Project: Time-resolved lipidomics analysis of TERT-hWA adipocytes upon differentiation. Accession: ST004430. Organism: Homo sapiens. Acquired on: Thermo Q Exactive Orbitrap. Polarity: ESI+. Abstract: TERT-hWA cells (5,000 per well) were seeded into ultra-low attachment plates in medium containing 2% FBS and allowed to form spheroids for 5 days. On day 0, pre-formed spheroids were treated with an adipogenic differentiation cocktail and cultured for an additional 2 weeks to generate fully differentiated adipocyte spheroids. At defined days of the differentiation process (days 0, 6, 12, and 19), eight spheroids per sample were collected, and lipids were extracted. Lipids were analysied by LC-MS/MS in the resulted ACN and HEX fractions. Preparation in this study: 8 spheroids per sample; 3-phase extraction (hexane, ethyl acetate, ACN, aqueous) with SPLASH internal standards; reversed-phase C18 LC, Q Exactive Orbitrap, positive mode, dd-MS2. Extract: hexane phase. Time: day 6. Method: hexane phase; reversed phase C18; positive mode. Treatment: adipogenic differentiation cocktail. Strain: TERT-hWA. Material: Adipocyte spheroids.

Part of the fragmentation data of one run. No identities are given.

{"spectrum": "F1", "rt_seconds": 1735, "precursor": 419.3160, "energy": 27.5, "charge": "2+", "peak_mz": [107.0497,71.0863,85.1019,149.0601,149.0237,66.3621,209.0815], "height": [999,421,253,194,185,57,40]}

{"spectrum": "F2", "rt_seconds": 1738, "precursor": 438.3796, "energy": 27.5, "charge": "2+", "peak_mz": [133.0863,239.1493,89.0604,65.6538,177.1127,80.9486,151.0968,97.0066,90.9773,149.1176,216.9232,195.1233,107.9674,107.0708], "height": [999,986,776,317,202,177,126,122,111,110,108,106,102,95]}

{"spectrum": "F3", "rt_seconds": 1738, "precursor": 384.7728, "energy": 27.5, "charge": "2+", "peak_mz": [102.0919,384.7726,585.3759,123.1172,234.1782,202.1078,62.0610,66.4128,586.3800,284.1866,273.0287,102.1283,128.1073], "height": [999,333,277,174,97,95,62,62,58,57,53,42,42]}

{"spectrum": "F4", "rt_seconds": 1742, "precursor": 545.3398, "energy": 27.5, "peak_mz": [363.1725,307.1098,423.2303,419.2349,90.9773,433.2145,232.9104,489.2770,251.0468,479.2925,158.9644,367.1679,300.8980], "height": [999,366,246,195,110,89,80,78,74,65,65,65,43]}

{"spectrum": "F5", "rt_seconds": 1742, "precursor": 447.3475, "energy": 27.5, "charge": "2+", "peak_mz": [149.0236,85.1019,71.0863,66.1769,158.9643,447.3454,167.0342,226.9516,90.9772,107.9672,209.0813,97.0079,82.9456,80.9485], "height": [999,863,838,532,446,334,321,297,254,221,214,155,142,129]}

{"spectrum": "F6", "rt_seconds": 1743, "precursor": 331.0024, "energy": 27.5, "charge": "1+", "peak_mz": [98.9847,159.0420,80.9486,176.9895,178.9021,174.9925], "height": [999,264,198,137,128,72]}

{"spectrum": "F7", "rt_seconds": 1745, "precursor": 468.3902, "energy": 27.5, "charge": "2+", "peak_mz": [133.0863,89.0604,283.1757,177.1125,216.9231,80.9486,66.4135,90.9774,149.1176,206.8945,239.1493,82.9456,128.9540,232.9105], "height": [999,807,776,337,306,257,233,180,145,110,99,94,92,82]}

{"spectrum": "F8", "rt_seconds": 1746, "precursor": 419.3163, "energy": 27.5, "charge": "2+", "peak_mz": [107.0497,71.0864,85.1019,149.0237,149.0601,66.4519,209.0813], "height": [999,409,273,204,201,54,45]}

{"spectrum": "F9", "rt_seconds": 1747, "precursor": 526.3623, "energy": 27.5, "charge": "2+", "peak_mz": [102.0919,133.0862,526.3627,89.0604,327.2016,868.5539,375.7674,177.1124,123.1173,284.1862,334.7284,202.1078,385.2704,80.9485], "height": [999,559,402,376,209,185,173,143,117,101,99,81,74,62]}

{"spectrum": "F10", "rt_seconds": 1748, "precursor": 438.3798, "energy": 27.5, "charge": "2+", "peak_mz": [239.1494,133.0863,89.0604,177.1125,65.6521,80.9486,65.6541,149.1175,151.0969,195.1233,90.9773,216.9231,97.0087,158.9644], "height": [999,971,802,177,171,170,158,124,107,87,77,73,69,67]}

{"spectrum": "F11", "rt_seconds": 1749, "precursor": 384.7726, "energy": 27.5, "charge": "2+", "peak_mz": [102.0919,384.7728,585.3760,123.1172,202.1079,65.9398,65.9417,234.1784,62.0609,284.1861,184.1702,81.0707,586.3785,193.1391], "height": [999,408,265,180,109,86,86,80,75,72,58,56,55,53]}

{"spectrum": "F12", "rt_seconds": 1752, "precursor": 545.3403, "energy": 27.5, "peak_mz": [363.1725,307.1099,423.2305,419.2356,479.2924,433.2145,90.9773,489.2774,232.9104,158.9645,251.0469], "height": [999,351,239,158,97,95,95,73,63,61,55]}

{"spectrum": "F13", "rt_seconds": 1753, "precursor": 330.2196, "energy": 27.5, "peak_mz": [98.9848,215.0836,159.0421,275.1410,159.0208,91.0549,178.9023,80.9486,271.1458,174.9926,149.0238,176.9896,57.0707,97.0072], "height": [999,555,323,215,192,116,108,106,97,81,58,51,43,42]}

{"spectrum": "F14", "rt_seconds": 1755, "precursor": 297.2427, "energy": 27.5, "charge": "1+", "peak_mz": [297.2402,279.2323,183.1382,109.1017,161.0188,121.1016,57.0708,95.0861,81.0705,95.0498,123.1173,107.0862,97.1018,69.0707], "height": [999,963,592,559,556,453,448,446,369,347,339,308,261,256]}

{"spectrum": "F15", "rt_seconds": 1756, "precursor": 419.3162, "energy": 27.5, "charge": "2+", "peak_mz": [107.0497,71.0863,85.1019,149.0237,149.0601,209.0810], "height": [999,416,255,197,184,48]}

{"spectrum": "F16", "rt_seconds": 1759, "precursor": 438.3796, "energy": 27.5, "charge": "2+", "peak_mz": [239.1493,133.0862,89.0604,66.3204,177.1125,80.9486,149.1177,216.9229,151.0968,90.9773,158.9644,107.9674,195.1230,226.9523], "height": [999,999,649,167,160,153,136,108,99,85,76,74,60,42]}

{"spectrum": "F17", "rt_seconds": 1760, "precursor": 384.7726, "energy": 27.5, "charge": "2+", "peak_mz": [102.0919,384.7727,585.3757,123.1173,202.1079,62.0609,234.1778,65.9725,586.3792,284.1864,65.9744,81.0706,273.0295,334.7280], "height": [999,333,275,148,117,80,76,75,68,66,63,53,46,44]}

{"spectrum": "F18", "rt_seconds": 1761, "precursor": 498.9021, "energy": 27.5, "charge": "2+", "peak_mz": [226.9518,158.9643,90.9772,105.0704,97.0063], "height": [999,600,300,81,44]}

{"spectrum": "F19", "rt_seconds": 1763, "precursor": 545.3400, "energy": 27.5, "peak_mz": [363.1724,307.1098,423.2304,419.2354,479.2925,433.2151,232.9106,90.9773,158.9644,489.2776,97.0072,251.0477,367.1678], "height": [999,344,287,202,101,97,90,90,87,77,74,70,45]}

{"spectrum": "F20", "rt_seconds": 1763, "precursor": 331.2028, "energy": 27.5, "peak_mz": [98.9848,159.0420,80.9486,176.9895,178.9023,174.9925,66.0809,215.0836], "height": [999,234,146,97,73,65,48,44]}

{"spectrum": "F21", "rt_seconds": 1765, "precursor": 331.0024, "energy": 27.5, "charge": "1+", "peak_mz": [98.9847,159.0420,80.9485,176.9895,178.9022,174.9924,215.0832], "height": [999,251,205,124,114,53,43]}

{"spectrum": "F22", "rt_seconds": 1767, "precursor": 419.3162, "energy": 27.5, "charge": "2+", "peak_mz": [107.0496,71.0863,85.1019,149.0236,149.0600,121.0652,209.0812,66.4402], "height": [999,453,266,223,223,45,40,40]}

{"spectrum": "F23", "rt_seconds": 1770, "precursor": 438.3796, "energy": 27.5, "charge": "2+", "peak_mz": [239.1494,133.0863,89.0604,65.9403,80.9485,177.1124,149.1174,216.9234,151.0968,90.9773,195.1233,107.9674,97.0088,107.0709], "height": [999,995,728,252,162,154,115,106,99,83,74,68,50,49]}

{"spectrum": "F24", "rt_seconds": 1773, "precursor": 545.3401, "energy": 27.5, "peak_mz": [363.1727,307.1097,423.2304,419.2352,433.2150,158.9644,232.9105,90.9774,251.0478,479.2924,489.2771,367.1667,57.0707,226.9520], "height": [999,333,279,196,104,101,93,86,80,78,75,56,47,44]}

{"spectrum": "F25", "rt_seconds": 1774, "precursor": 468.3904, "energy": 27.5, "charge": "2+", "peak_mz": [133.0863,89.0604,283.1756,177.1125,216.9231,80.9486,90.9773,66.0698,149.1176,158.9645,239.1492,66.0718,82.9456,188.9281], "height": [999,801,675,344,313,223,220,198,148,123,117,107,92,90]}

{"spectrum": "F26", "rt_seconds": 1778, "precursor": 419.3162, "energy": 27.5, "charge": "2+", "peak_mz": [107.0497,71.0864,85.1019,149.0236,149.0600,66.0734,121.0653,209.0814], "height": [999,427,267,223,172,100,46,44]}

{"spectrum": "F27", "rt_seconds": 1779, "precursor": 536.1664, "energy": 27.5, "peak_mz": [299.0623,167.0557,415.0365,341.1100,344.9774,91.0581,209.1027,359.0288,281.0521,239.0957,223.0642,359.1199,405.0347,80.9486], "height": [999,281,156,153,149,142,140,118,100,99,85,75,65,62]}

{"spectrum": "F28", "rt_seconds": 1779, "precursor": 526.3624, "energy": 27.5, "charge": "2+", "peak_mz": [102.0919,133.0862,89.0604,526.3624,868.5560,327.2017,177.1126,375.7675,123.1173,869.5578,202.1078,334.7283,284.1859,84.0816], "height": [999,506,429,390,216,213,166,154,133,82,80,69,62,61]}

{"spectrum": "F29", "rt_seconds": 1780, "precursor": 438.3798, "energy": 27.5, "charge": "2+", "peak_mz": [239.1494,133.0863,89.0604,177.1126,80.9486,151.0968,216.9232,90.9772,195.1231,149.1176,66.3219,107.0709,158.9644,66.3199], "height": [999,909,630,192,162,105,104,103,102,102,99,82,75,73]}

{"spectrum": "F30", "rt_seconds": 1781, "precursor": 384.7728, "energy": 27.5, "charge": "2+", "peak_mz": [102.0919,384.7727,585.3755,123.1172,202.1079,66.4128,284.1861,234.1788,586.3794,62.0609,81.0706,103.0954,102.1282,128.1072], "height": [999,494,348,171,102,96,88,74,67,59,59,42,41,40]}
